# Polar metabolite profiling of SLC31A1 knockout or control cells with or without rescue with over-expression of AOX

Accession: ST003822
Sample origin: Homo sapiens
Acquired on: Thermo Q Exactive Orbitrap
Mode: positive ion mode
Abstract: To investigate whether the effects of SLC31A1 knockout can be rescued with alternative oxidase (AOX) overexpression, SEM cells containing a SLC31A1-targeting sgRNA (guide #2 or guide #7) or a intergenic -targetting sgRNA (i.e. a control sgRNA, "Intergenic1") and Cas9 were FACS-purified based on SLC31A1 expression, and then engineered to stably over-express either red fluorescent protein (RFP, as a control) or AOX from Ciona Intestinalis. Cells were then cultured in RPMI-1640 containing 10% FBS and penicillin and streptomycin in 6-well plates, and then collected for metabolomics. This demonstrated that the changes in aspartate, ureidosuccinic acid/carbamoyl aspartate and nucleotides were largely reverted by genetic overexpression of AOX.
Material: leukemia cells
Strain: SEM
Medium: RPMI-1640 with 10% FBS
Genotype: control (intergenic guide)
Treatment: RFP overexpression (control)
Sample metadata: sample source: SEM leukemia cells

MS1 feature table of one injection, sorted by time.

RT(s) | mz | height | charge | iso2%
117 | 356.013 | 1.5e5 | - | -
117 | 175.148 | 1.4e5 | - | -
117 | 473.083 | 1.1e5 | - | -
117 | 153.091 | 7.7e4 | - | -
117 | 241.170 | 7.3e4 | - | -
119 | 388.253 | 2.4e5 | - | -
119 | 211.169 | 1.8e5 | - | -
119 | 87.734 | 1.7e5 | - | -
119 | 343.294 | 1.2e5 | - | -
120 | 161.046 | 1.1e5 | - | -
120 | 312.114 | 6.9e4 | - | -
120 | 252.060 | 5.6e4 | - | -
122 | 79.029 | 4.7e4 | - | -
122 | 194.085 | 3.9e4 | - | -
123 | 198.185 | 2.3e5 | - | -
123 | 180.175 | 1.6e5 | - | -
123 | 250.063 | 1.5e5 | - | -
123 | 380.164 | 1.0e5 | - | -
123 | 163.148 | 9.4e4 | - | -
123 | 903.573 | 6.2e4 | - | -
123 | 186.149 | 6.1e4 | - | -
123 | 258.206 | 5.6e4 | - | -
123 | 889.570 | 4.6e4 | - | -
125 | 237.170 | 2.1e5 | - | -
125 | 216.196 | 1.6e5 | - | -
125 | 302.243 | 1.2e5 | - | -
125 | 880.583 | 9.7e4 | - | -
125 | 776.636 | 9.5e4 | - | -
125 | 208.170 | 9.4e4 | - | -
125 | 648.625 | 9.2e4 | - | -
125 | 870.988 | 8.3e4 | - | -
125 | 517.121 | 7.9e4 | - | -
125 | 837.540 | 7.8e4 | - | -
125 | 227.164 | 7.8e4 | - | -
125 | 813.542 | 7.6e4 | - | -
125 | 290.269 | 6.3e4 | - | -
125 | 841.567 | 5.7e4 | - | -
126 | 309.126 | 2.3e5 | - | -
126 | 236.047 | 1.5e5 | - | -
126 | 749.613 | 1.1e5 | - | -
126 | 756.578 | 7.5e4 | - | -
126 | 749.522 | 6.2e4 | - | -
126 | 191.143 | 5.7e4 | - | -
126 | 892.672 | 5.0e4 | - | -
128 | 122.096 | 2.4e5 | - | -
128 | 90.066 | 1.7e5 | - | -
128 | 732.579 | 1.6e5 | - | -
128 | 817.644 | 1.3e5 | - | -
128 | 181.159 | 7.2e4 | - | -
128 | 727.541 | 7.1e4 | - | -
128 | 764.516 | 6.4e4 | - | -
128 | 327.200 | 5.7e4 | - | -
128 | 331.001 | 5.2e4 | - | -
128 | 293.175 | 5.1e4 | - | -
128 | 87.839 | 4.5e4 | - | -
129 | 344.227 | 2.6e5 | - | -
129 | 223.154 | 1.0e5 | - | -
129 | 210.170 | 8.2e4 | - | -
129 | 738.538 | 6.3e4 | - | -
129 | 169.086 | 6.1e4 | - | -
129 | 740.553 | 5.6e4 | - | -
129 | 242.212 | 4.5e4 | - | -
131 | 230.175 | 2.3e5 | - | -
131 | 516.008 | 1.6e5 | - | -
131 | 446.992 | 1.4e5 | - | -
131 | 774.534 | 6.7e4 | - | -
131 | 258.170 | 5.6e4 | - | -
131 | 518.005 | 4.9e4 | - | -
132 | 283.175 | 2.0e5 | - | -
132 | 451.062 | 1.0e5 | - | -
132 | 787.659 | 8.6e4 | - | -
132 | 161.165 | 7.5e4 | - | -
132 | 219.057 | 6.8e4 | - | -
132 | 243.099 | 6.3e4 | - | -
132 | 278.094 | 5.6e4 | - | -
132 | 424.026 | 5.6e4 | - | -
132 | 197.154 | 4.3e4 | - | -
134 | 816.638 | 3.3e5 | - | -
134 | 427.094 | 1.9e5 | - | -
134 | 842.653 | 1.4e5 | - | -
134 | 224.029 | 1.3e5 | - | -
134 | 166.050 | 1.1e5 | - | -
134 | 972.728 | 7.6e4 | 1 | -
134 | 310.110 | 7.1e4 | - | -
134 | 269.138 | 6.8e4 | - | -
134 | 272.186 | 6.5e4 | - | -
134 | 803.629 | 6.3e4 | - | -
134 | 387.192 | 6.2e4 | - | -
135 | 300.201 | 2.8e5 | - | -
135 | 156.081 | 7.8e4 | - | -
135 | 760.634 | 7.0e4 | - | -
135 | 209.117 | 6.4e4 | - | -
135 | 313.967 | 6.1e4 | - | -
135 | 826.663 | 5.8e4 | - | -
135 | 260.185 | 4.7e4 | - | -
135 | 265.164 | 4.7e4 | - | -
135 | 868.669 | 4.7e4 | - | -
137 | 87.623 | 2.9e5 | - | -
137 | 214.180 | 2.5e5 | - | -
137 | 200.165 | 1.2e5 | - | -
